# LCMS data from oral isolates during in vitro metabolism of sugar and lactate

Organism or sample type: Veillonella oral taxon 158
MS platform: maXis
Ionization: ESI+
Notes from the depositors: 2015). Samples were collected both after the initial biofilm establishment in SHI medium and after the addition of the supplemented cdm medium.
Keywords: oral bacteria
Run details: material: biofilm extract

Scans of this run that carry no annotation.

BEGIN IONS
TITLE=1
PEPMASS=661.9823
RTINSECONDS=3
377.8316 11
387.8861 12
433.2227 12
536.7236 13
577.9547 11
578.8737 10
591.9083 11
597.0372 11
602.8479 12
604.3734 10
608.8389 13
655.6197 11
659.9841 100
661.9841 15
END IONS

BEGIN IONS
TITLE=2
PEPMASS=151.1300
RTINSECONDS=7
93.0690 1
94.0740 2
103.0418 2
106.0699 2
115.0540 2
120.0802 6
121.0812 2
122.0912 2
132.0042 3
134.0954 26
135.1032 100
136.1061 7
149.1236 2
151.1308 14
END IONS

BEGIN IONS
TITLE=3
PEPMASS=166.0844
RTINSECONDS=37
93.0670 8
102.0421 10
103.0534 21
104.0563 11
112.9861 9
115.0410 10
120.0810 100
121.0843 8
123.0925 10
148.0751 8
150.0408 9
151.0567 14
163.0614 8
164.1430 17
END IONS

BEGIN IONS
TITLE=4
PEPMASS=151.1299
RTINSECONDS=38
107.0724 6
107.0909 4
110.0731 3
111.0084 3
115.0538 3
120.0820 15
121.0891 4
128.0155 3
132.0027 4
134.0955 43
135.1031 100
136.1050 19
137.1165 3
151.1302 10
END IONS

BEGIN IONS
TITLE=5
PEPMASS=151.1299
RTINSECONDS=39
95.0706 4
106.0616 4
108.9920 4
116.9358 4
118.0697 5
120.0797 8
121.0881 4
126.1271 4
132.0032 17
134.0939 30
135.1037 100
136.1070 20
149.0673 4
151.1310 11
END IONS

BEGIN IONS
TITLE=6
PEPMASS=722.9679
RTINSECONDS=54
101.0033 20
415.9051 15
539.4322 15
542.9601 11
561.9985 10
573.9507 12
576.5761 11
622.0210 11
644.0086 100
645.0178 20
647.8547 12
655.0882 11
662.8281 11
705.9955 10
END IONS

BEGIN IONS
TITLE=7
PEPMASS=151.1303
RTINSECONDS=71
91.0543 6
110.9790 7
121.0874 8
131.0739 7
132.0014 21
132.0310 6
133.0884 7
134.0962 51
135.1036 100
136.1068 16
136.9254 6
146.9970 6
148.1090 9
151.1291 25
END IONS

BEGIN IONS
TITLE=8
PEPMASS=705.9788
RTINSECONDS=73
190.0056 11
385.8497 11
508.9431 11
527.8561 12
534.7646 10
582.0322 11
622.0296 11
622.2430 13
644.0076 100
645.0234 10
646.0189 11
661.8653 12
667.4940 11
705.9766 33
END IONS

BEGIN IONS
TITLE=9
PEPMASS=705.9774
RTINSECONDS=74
414.9560 11
429.8895 10
430.3927 13
504.9103 12
570.8369 9
581.4321 13
590.7696 13
591.3018 9
603.0251 10
622.0097 14
644.0137 100
645.0096 21
646.0577 10
705.9829 49
END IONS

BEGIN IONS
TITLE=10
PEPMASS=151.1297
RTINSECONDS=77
88.0037 4
99.0448 4
107.0724 3
120.0773 6
123.0129 3
124.0171 4
132.0046 3
132.9629 3
134.0953 27
135.1032 100
136.1062 19
137.1118 3
148.1115 3
151.1301 15
END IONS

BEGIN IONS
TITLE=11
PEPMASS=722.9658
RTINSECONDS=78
311.0126 13
323.0357 14
326.8600 12
375.8179 13
434.9010 20
438.9028 17
443.4467 11
502.9355 13
549.3740 13
622.0209 11
623.0176 13
644.0088 100
644.4955 15
645.0140 32
END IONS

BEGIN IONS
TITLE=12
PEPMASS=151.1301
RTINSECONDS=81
104.0117 7
107.0704 7
107.9557 7
110.9749 7
120.0789 18
121.0812 7
122.0942 7
128.9772 8
132.0009 6
134.0963 33
135.1030 100
136.1044 7
149.1330 6
151.1292 11
END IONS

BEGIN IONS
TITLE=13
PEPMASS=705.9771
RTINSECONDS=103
348.0069 9
461.4420 9
487.9152 9
518.5051 8
550.0560 8
602.0115 12
629.8276 9
643.6276 9
644.0118 100
644.0922 9
645.0068 22
661.1187 8
665.3676 10
705.9775 19
END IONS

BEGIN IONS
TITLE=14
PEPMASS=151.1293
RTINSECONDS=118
90.9785 12
107.0745 11
108.0840 10
110.0063 10
120.0797 10
121.0914 10
132.0025 21
133.0985 12
134.0963 49
134.9347 10
135.1051 100
136.1078 32
139.0671 13
151.1292 28
END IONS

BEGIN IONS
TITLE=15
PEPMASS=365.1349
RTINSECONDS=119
100.9974 13
179.1136 14
257.0976 13
281.0861 15
289.1086 21
299.0842 24
301.1045 20
303.1004 14
316.9270 14
325.1175 15
336.0962 17
345.0702 21
363.0976 22
365.1335 100
END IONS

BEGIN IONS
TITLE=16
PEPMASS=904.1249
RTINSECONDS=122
282.0190 4
283.1050 22
283.1546 4
284.1125 8
486.9000 4
493.8633 5
518.9414 5
566.3952 5
623.0579 4
625.8926 4
644.0060 100
645.0082 14
748.9831 4
819.0518 4
END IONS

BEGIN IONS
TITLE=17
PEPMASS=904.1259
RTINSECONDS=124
283.1046 37
284.1118 8
285.1213 6
405.0632 5
430.8559 5
495.1689 5
514.0161 5
546.4304 5
553.7634 5
622.0151 5
643.7687 5
644.0089 100
645.0118 20
645.9997 11
END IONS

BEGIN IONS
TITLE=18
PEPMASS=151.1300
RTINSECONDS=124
95.0882 8
104.0585 7
110.0078 15
116.9316 7
121.0782 7
122.0943 7
132.0042 18
133.0043 9
134.0139 8
134.0961 34
135.1031 100
136.1086 11
148.1165 7
151.1308 19
END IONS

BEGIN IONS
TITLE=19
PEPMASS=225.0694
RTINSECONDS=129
98.9603 19
100.9305 32
101.9504 100
105.0720 24
105.9359 19
113.9618 24
114.9530 31
116.9705 22
118.9189 24
136.9278 22
148.9683 19
161.9717 18
178.9166 18
185.9283 18
END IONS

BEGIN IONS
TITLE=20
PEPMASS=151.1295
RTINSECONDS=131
104.0036 9
110.0105 15
116.9316 10
119.0154 10
120.0795 17
124.0150 10
132.0016 19
132.0613 8
133.0043 9
134.0950 52
135.1024 100
145.9926 8
149.1209 9
151.1319 37
END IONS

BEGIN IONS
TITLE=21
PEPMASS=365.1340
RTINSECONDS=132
128.9773 12
131.0856 14
184.9347 15
224.9005 14
255.9183 18
274.9219 11
280.3104 15
289.1997 16
290.0024 17
339.0911 15
342.0109 18
349.8842 11
363.3193 13
365.1358 100
END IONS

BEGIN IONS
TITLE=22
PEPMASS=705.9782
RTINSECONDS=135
134.9995 12
228.8544 11
353.2502 12
368.9860 13
453.9611 13
513.5696 18
570.5046 17
602.0142 25
603.0269 13
620.1351 13
644.0101 100
645.0179 20
646.0096 12
705.9714 20
END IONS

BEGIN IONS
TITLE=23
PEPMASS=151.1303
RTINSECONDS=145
104.0463 6
107.0704 12
109.0482 8
110.9707 7
120.0790 11
122.0953 7
132.0020 5
134.0941 17
135.0040 5
135.1034 100
136.1080 13
137.1190 8
146.9931 10
151.1296 26
END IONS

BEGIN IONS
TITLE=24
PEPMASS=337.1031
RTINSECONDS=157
180.9053 16
221.0401 16
239.9292 14
247.1219 15
255.0022 16
271.0942 24
282.9288 15
294.0870 14
297.3109 16
313.0980 16
322.0995 16
331.1218 19
332.2217 14
337.1010 100
END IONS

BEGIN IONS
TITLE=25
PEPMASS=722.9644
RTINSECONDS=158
287.9825 20
312.8480 15
390.9212 19
498.8426 21
510.8848 17
525.1575 19
539.9550 15
578.1260 17
591.4183 19
593.7050 16
634.0648 15
644.0044 100
645.0198 27
648.4024 24
END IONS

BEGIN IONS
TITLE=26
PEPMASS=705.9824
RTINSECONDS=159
368.1145 13
378.9264 11
387.4072 11
435.9892 15
491.3761 12
518.0049 13
562.8765 15
582.0261 15
602.0178 29
638.8644 11
644.0084 100
645.0048 20
647.0193 11
705.9781 23
END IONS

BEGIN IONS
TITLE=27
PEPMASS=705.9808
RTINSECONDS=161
182.0446 9
430.9341 9
476.9255 9
479.8769 10
495.4210 10
502.0300 9
521.3876 8
538.0003 9
622.0123 13
635.5236 8
644.0068 100
645.0089 33
703.7817 8
705.9873 16
END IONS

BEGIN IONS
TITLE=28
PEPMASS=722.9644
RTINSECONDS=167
152.0662 11
194.0015 11
276.9913 11
405.8924 10
461.4115 12
503.8643 10
560.1647 13
622.0413 9
631.0461 12
637.9240 17
644.0092 100
644.4450 9
645.0177 22
686.5967 9
END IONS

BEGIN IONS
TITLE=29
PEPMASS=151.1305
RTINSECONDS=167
103.0579 5
105.0576 6
107.0868 4
112.9565 6
120.0809 5
121.0847 5
124.0171 5
124.9942 5
132.0038 10
134.0957 36
135.1027 100
136.1083 9
138.0900 4
151.1284 24
END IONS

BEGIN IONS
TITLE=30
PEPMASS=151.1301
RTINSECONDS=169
99.0032 3
108.9858 7
109.0729 5
120.0812 13
121.9052 2
132.0012 10
133.9769 3
134.0955 24
134.9373 4
135.1030 100
135.1636 4
136.1089 10
136.9930 3
151.1297 17
END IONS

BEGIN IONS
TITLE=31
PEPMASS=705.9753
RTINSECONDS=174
359.9470 11
393.9806 10
432.9734 9
438.8988 10
483.2923 9
549.7894 11
574.4131 10
593.8066 13
602.0208 10
621.0176 10
644.0079 100
645.0147 44
646.0279 20
648.2704 10
END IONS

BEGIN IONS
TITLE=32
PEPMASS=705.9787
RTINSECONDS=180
381.8651 14
396.8619 9
433.2470 10
439.4580 9
481.9635 10
557.1453 9
560.8484 11
582.0087 10
602.0145 10
639.8060 9
644.0090 100
645.0126 34
648.2962 10
705.9744 18
END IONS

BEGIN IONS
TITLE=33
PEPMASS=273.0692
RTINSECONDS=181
119.0867 9
136.9303 9
152.9955 8
175.0011 8
185.9864 9
186.9240 11
188.0139 9
195.1510 8
202.0135 8
209.0320 9
228.9599 10
237.9666 11
243.8915 9
273.0695 100
END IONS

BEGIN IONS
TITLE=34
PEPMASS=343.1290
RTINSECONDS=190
98.0589 12
134.9809 14
177.0207 12
214.0395 13
214.0831 13
226.8566 13
242.0579 15
270.0598 14
285.1164 13
307.8589 13
313.2354 13
318.9639 13
341.2039 12
343.1306 100
END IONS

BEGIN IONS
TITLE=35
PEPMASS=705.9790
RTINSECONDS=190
299.0291 14
323.9917 12
389.9067 12
421.2271 12
440.9193 12
469.4278 16
572.0171 15
579.5861 15
634.0948 11
644.0106 100
644.0956 13
645.0009 38
645.0476 20
705.9750 51
END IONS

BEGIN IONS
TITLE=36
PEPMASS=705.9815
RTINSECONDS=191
267.9348 9
313.2036 9
383.4611 12
438.4321 11
497.4478 10
515.1310 10
567.8597 10
601.6356 10
602.0248 16
608.4549 9
612.5856 12
644.0093 100
645.0084 26
705.9895 14
END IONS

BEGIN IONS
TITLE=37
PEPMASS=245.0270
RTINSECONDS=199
114.9557 16
142.9689 14
151.1473 23
154.0755 13
157.0816 16
166.9191 12
173.0189 13
176.9864 14
183.0019 14
201.0500 14
211.0654 17
223.2113 14
242.1136 14
245.0256 100
END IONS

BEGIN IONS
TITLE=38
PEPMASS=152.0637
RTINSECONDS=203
105.0576 6
110.9749 4
117.0650 5
120.0809 10
122.0591 5
123.0660 5
132.0042 6
133.9677 5
134.0959 22
135.1028 62
136.1062 5
141.0006 4
146.9683 5
150.1269 100
END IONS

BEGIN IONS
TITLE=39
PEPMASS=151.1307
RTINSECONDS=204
107.0704 5
108.0860 5
110.0084 6
110.9749 5
120.0813 11
121.0826 4
122.0957 7
131.0810 5
132.0008 5
133.0846 5
134.0960 45
135.1029 100
136.1075 18
151.1297 40
END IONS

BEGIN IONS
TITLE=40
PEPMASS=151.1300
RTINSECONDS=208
110.0063 6
112.0109 7
117.0672 7
119.0719 8
121.0870 7
132.0022 8
132.9974 6
133.0227 7
133.0912 8
134.0955 34
135.1044 100
136.1062 26
149.1144 6
151.1303 22
END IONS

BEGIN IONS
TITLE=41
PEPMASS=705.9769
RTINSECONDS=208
118.9742 13
290.9318 9
323.9918 11
340.9259 8
395.0204 9
416.7867 13
488.9046 11
540.2835 11
582.0214 10
622.0224 10
628.4695 11
644.0103 100
645.0241 49
705.9790 14
END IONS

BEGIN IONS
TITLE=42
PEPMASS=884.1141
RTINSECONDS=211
260.1411 5
263.0882 100
264.0917 26
264.1237 5
265.0787 5
282.9854 6
497.9801 4
629.9764 5
644.0109 67
645.0127 13
656.4131 6
670.9534 5
694.2733 4
758.7580 5
END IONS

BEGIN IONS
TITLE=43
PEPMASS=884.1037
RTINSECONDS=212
263.0879 100
264.0954 25
264.2726 8
265.1022 14
267.0851 7
282.0961 8
346.9974 9
463.8129 9
573.9843 8
623.0327 10
644.0075 81
645.0093 16
683.8228 7
702.8000 7
END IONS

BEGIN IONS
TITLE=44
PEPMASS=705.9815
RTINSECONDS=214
157.0068 9
216.9287 10
265.9805 10
290.8740 8
352.0017 8
363.9605 8
419.4317 9
444.8562 8
446.3813 8
556.9525 9
575.0530 8
644.0087 100
645.0154 27
705.9734 12
END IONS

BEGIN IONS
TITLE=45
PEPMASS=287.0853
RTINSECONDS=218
98.0668 4
136.0838 3
146.0576 3
158.9229 3
187.1720 3
188.0202 5
197.0572 3
207.0970 3
244.1152 3
245.1268 3
247.0531 3
253.0957 3
285.2760 6
287.0852 100
END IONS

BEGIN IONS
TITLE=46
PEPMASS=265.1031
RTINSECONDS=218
128.9818 7
132.0467 100
133.0499 8
134.0417 21
161.0828 10
164.9528 8
174.9010 8
174.9879 7
178.9964 9
197.0098 8
209.0578 11
219.9939 8
227.9911 7
265.1037 20
END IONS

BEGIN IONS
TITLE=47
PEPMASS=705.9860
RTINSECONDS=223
309.9472 12
310.8869 10
415.9785 10
435.9894 10
493.8987 10
536.5291 11
582.0085 11
589.9045 15
602.0295 19
622.0348 17
631.7968 10
644.0037 100
645.0162 19
659.9778 12
END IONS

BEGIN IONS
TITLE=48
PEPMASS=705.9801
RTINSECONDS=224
321.9531 7
340.8341 7
349.9810 9
497.8875 9
513.9574 8
525.5909 10
576.9208 8
590.8040 8
593.9816 9
601.6797 9
602.0186 10
644.0090 100
645.0100 18
646.0128 9
END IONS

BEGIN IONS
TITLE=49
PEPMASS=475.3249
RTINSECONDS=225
235.7918 8
238.9777 10
270.0598 9
298.1763 8
318.9214 10
321.9852 8
337.9742 10
404.0385 8
404.9871 9
405.9369 10
452.8380 8
457.3083 13
473.3123 8
475.3229 100
END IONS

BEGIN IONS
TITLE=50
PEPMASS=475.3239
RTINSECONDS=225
183.0208 8
205.9587 7
245.1252 8
267.1099 9
283.0091 9
295.0127 7
344.3815 7
381.8533 6
384.4634 8
403.2347 8
444.4618 7
452.5542 7
457.3340 10
475.3222 100
END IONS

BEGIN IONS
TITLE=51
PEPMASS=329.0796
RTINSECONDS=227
136.0063 17
156.0407 11
183.9103 12
267.1074 22
274.0733 10
283.0766 70
284.0680 11
301.0857 100
307.1050 10
319.0951 78
320.0995 17
327.1177 16
327.2354 19
329.0766 65
END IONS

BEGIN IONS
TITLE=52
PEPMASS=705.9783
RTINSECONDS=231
301.9268 14
308.0124 13
346.0749 11
438.8612 13
518.5967 17
562.1685 12
602.0217 19
605.0377 12
611.4627 13
611.6793 12
624.9169 16
644.0065 100
645.0105 35
685.9611 12
END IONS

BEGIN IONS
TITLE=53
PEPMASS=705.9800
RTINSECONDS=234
258.0206 7
332.1164 8
457.9384 8
491.9191 11
492.9172 8
503.5207 7
529.0092 8
530.4841 8
623.0140 8
638.3315 8
644.0103 100
644.1423 8
645.0139 14
657.9647 8
END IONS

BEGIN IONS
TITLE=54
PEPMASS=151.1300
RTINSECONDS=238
105.0742 4
106.9016 3
107.0642 4
108.0798 3
119.0145 4
120.0809 5
127.0027 3
131.9997 3
134.0967 22
134.9406 4
135.1038 100
136.1043 6
149.1331 4
151.1308 21
END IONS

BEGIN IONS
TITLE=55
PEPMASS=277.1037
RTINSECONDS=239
101.9497 13
120.9556 16
137.0257 14
159.9281 12
183.9401 14
194.9342 21
211.9859 12
212.9491 12
219.0563 16
230.9541 13
231.9751 13
244.0593 14
253.9672 14
277.1034 100
END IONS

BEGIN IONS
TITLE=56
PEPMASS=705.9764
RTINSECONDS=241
342.9649 16
367.7981 12
469.3418 11
494.0803 10
587.4565 10
594.2485 12
602.0032 11
603.5168 13
619.9622 10
641.1862 12
644.0078 100
645.0031 17
646.8580 11
685.9875 13
END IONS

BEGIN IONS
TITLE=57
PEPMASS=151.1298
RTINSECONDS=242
104.0503 6
106.0330 6
108.0798 6
112.9566 7
119.0697 6
120.0782 19
128.0162 6
131.9986 9
134.0957 23
134.9402 7
134.9833 6
135.1030 100
136.1065 25
151.1315 35
END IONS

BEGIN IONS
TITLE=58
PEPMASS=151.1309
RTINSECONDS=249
106.0722 4
107.0683 5
110.0125 5
120.0797 15
122.0995 4
134.0958 27
135.1031 100
136.1076 14
137.1165 3
138.0480 4
146.0960 3
149.0747 3
149.1193 3
151.1311 27
END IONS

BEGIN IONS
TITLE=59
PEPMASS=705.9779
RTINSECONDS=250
319.9599 13
359.9319 10
477.9868 12
520.9562 18
535.9390 12
587.3307 13
602.0012 19
607.1202 12
622.0298 11
644.0128 100
645.0081 27
656.6635 11
662.0089 15
705.9745 24
END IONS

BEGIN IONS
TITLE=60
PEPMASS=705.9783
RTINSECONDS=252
165.0933 13
444.9066 10
455.9946 9
486.9613 10
560.4853 12
562.0176 10
580.8998 12
602.0261 13
644.0087 100
644.9998 16
645.0328 13
657.9901 9
671.8305 13
705.9719 19
END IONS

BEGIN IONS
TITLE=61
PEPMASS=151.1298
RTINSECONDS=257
91.9339 6
103.0539 11
104.0057 7
107.0725 6
110.9750 7
117.0564 6
120.0810 9
121.0856 7
132.0060 14
134.0953 36
135.1040 100
136.1032 15
139.9650 6
151.1319 10
END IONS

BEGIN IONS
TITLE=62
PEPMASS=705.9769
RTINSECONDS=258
359.0378 11
453.0666 12
478.3873 13
503.8602 14
517.5098 14
543.9627 12
566.8500 11
578.8009 11
602.0272 12
644.0072 100
645.0130 26
646.2858 14
647.8958 13
705.9738 14
END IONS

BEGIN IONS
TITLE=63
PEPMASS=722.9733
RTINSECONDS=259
293.2140 15
314.9071 15
338.0766 18
351.0092 19
456.4321 19
500.8849 17
516.9666 15
529.0092 17
553.9928 17
560.7964 16
608.9901 18
644.0106 100
645.0214 22
664.0075 15
END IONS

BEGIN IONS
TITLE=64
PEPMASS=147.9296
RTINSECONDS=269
98.9617 14
105.9407 9
106.0032 35
118.0620 7
120.0787 17
124.0128 16
128.9501 5
132.0008 9
134.0941 39
135.1033 100
136.9418 6
136.9837 8
139.0623 7
142.0281 7
END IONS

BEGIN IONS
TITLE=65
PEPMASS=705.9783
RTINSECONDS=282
249.1000 10
343.9789 10
492.8508 11
531.9840 10
608.9702 11
610.1249 16
613.3589 11
628.9333 10
642.5873 10
644.0044 100
645.0125 18
645.9996 13
695.7323 12
705.9767 10
END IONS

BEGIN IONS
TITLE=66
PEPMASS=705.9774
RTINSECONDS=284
340.9736 14
411.8485 18
488.7285 14
495.6029 13
520.9880 14
533.9276 12
561.5035 14
588.3537 15
621.3748 14
641.8159 13
644.0128 100
645.0190 25
675.8447 15
705.9750 49
END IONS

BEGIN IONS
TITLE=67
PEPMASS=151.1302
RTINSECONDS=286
103.0519 7
104.0494 5
106.0633 5
110.0074 5
110.9749 6
118.0640 6
120.0815 7
122.0929 13
122.1185 5
132.0056 11
134.0958 48
135.1034 100
136.1080 11
151.1292 31
END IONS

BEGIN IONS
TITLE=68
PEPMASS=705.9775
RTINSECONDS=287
167.9983 10
226.9436 10
325.2181 10
361.9512 11
390.9883 13
421.8770 10
451.0399 10
473.6675 10
530.0261 14
592.9150 13
603.0377 11
644.0103 100
645.0223 14
705.9803 12
END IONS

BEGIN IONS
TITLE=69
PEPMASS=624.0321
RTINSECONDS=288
289.9417 2
331.9521 3
351.9606 2
373.9638 2
393.9717 4
413.9763 4
455.9840 4
475.9951 7
477.9897 6
540.0052 14
541.0043 3
558.0175 4
622.0292 100
624.0292 3
END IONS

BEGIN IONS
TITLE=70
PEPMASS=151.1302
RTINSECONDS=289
106.0063 4
108.0757 9
110.0084 4
119.0588 4
120.0805 13
121.0799 4
122.0965 8
128.9826 5
129.0157 4
132.0019 6
134.0953 39
135.1037 100
136.1062 9
151.1288 17
END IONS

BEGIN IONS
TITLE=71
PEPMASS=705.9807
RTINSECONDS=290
229.9395 11
246.1405 10
323.0181 15
366.3718 9
398.3976 10
420.0883 11
439.9127 8
524.4872 8
551.3634 12
553.8851 9
573.8987 10
622.0399 14
644.0121 100
705.9850 21
END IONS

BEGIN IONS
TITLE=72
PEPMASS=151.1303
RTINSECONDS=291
104.0462 5
110.0105 4
120.0774 16
121.0716 4
124.0061 6
126.9488 5
132.0002 6
134.0951 39
135.1033 100
136.1074 28
138.1626 5
151.1298 30
END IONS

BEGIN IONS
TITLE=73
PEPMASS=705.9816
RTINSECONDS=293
391.4212 14
421.9504 12
442.9527 11
507.5750 11
517.9971 12
521.9653 11
523.8221 13
543.1136 12
575.2346 12
616.9576 12
619.2337 14
644.0078 100
645.0108 22
705.9711 18
END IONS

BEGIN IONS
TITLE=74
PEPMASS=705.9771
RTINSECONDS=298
184.0750 11
312.9359 12
363.2623 12
404.0063 13
408.9214 11
514.0519 12
561.9610 11
582.9690 11
642.5071 13
644.0061 100
645.0190 20
646.0258 12
660.9749 13
705.9709 22
END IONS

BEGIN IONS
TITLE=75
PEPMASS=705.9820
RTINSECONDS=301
185.0782 16
230.0632 11
292.9789 14
329.9439 13
362.0836 16
451.4244 15
456.0027 14
464.3920 11
489.5692 12
494.8368 13
536.8702 12
602.0430 15
644.0087 100
645.0094 16
END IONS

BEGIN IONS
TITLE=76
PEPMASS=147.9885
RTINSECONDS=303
93.0689 5
106.0023 17
107.0868 7
110.0084 6
115.0283 9
118.0641 7
120.0816 8
124.0167 18
125.9842 5
132.0012 7
132.0672 6
134.0960 28
135.1039 100
136.1070 8
END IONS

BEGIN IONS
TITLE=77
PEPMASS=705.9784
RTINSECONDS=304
292.8766 11
370.7770 10
371.9165 10
425.9949 13
452.9902 11
461.3817 17
536.9577 13
556.8773 11
578.8821 10
582.0275 13
602.0406 11
622.0289 18
644.0073 100
645.0034 22
END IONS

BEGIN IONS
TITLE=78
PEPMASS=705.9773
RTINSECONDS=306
294.1758 11
330.0163 11
343.2671 11
363.9417 14
413.8908 11
479.4806 17
579.8937 10
580.9096 11
583.0221 11
602.0196 12
606.0764 11
631.4817 10
644.0070 100
656.0316 11
END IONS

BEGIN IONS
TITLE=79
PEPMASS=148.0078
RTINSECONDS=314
105.0332 9
106.0025 16
107.0910 5
108.9007 5
120.0843 12
122.9689 7
124.0176 6
125.0188 9
132.0033 8
132.0793 8
134.0962 39
134.9301 6
135.1034 100
136.1088 6
END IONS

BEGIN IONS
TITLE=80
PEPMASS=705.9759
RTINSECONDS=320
135.0064 11
311.9898 14
318.9748 12
341.8270 10
404.9111 11
446.6928 14
553.3375 15
568.9276 12
599.0661 11
623.0383 11
644.0080 100
644.4610 10
645.0216 25
705.9744 23
END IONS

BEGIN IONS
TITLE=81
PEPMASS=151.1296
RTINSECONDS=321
75.9340 2
91.0544 4
93.0729 5
118.0815 5
120.0789 11
128.0028 5
132.0020 2
134.0959 34
134.8585 4
135.1037 100
136.1082 15
145.9735 4
151.1319 19
END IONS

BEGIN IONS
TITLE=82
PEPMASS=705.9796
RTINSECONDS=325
420.9700 9
451.0441 13
582.0170 10
602.0362 14
604.5244 12
613.9904 11
618.5159 13
619.8481 11
644.0085 100
645.0125 26
646.0129 10
647.8859 12
654.9158 11
705.9747 10
END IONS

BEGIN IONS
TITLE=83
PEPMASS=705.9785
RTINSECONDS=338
309.9471 11
435.9977 14
436.8750 10
441.9228 9
486.8780 10
489.1290 12
491.4293 9
521.9016 16
538.3146 12
550.0603 12
597.0703 11
644.0115 100
645.0129 30
646.0245 12
END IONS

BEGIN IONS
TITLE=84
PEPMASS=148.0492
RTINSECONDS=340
106.0052 4
107.0745 5
120.0838 4
122.0613 5
122.0965 4
124.0127 11
132.0041 8
132.0810 4
134.0957 30
135.1029 100
135.1521 4
END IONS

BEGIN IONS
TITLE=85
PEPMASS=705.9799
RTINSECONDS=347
230.8427 12
262.9059 10
275.1001 10
349.9064 11
453.9904 11
457.8660 12
463.1704 15
563.5379 10
582.5366 11
596.9437 12
599.4164 12
602.0185 13
644.0102 100
645.0130 19
END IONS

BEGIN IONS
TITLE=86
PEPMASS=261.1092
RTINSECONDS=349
105.0678 9
147.9953 8
149.9435 13
166.9962 8
177.9754 14
179.9536 10
184.9455 7
196.9174 15
203.9159 9
211.1435 12
232.9429 12
236.9476 12
250.9882 9
261.1087 100
END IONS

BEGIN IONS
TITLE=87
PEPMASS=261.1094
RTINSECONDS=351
110.9749 13
120.0795 12
163.0032 14
174.9694 12
179.9625 10
193.0063 12
200.1030 10
214.0832 13
220.9327 13
237.0341 12
240.9538 11
245.0801 12
259.1120 12
261.1104 100
END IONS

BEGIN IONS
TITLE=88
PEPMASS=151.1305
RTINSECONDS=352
90.9747 5
92.0561 5
106.0639 9
120.0773 17
121.0826 5
122.0965 8
132.0033 14
134.0951 34
135.1033 100
136.0002 5
136.1062 16
148.1068 6
149.1192 6
151.1314 27
END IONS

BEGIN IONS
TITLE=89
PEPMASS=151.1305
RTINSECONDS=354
91.0696 6
107.0724 6
109.0939 5
118.0749 5
119.0718 6
120.0799 14
121.0848 5
122.0921 8
123.0991 5
134.0965 46
135.1037 100
136.1067 18
137.1445 6
151.1309 22
END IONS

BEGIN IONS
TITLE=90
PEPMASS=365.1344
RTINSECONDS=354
137.1352 12
150.1263 11
167.0425 13
238.0002 14
242.1044 12
271.9403 13
296.9026 11
297.9494 12
308.9388 14
312.9818 13
325.2359 13
341.0214 12
347.1978 12
365.1320 100
END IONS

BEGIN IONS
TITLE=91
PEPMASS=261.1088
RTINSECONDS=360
153.9077 9
175.0062 8
189.1482 8
194.9343 9
198.8522 8
200.9711 10
207.9716 9
214.9656 9
217.9922 9
218.1236 9
220.9310 8
240.9447 8
256.8617 8
261.1102 100
END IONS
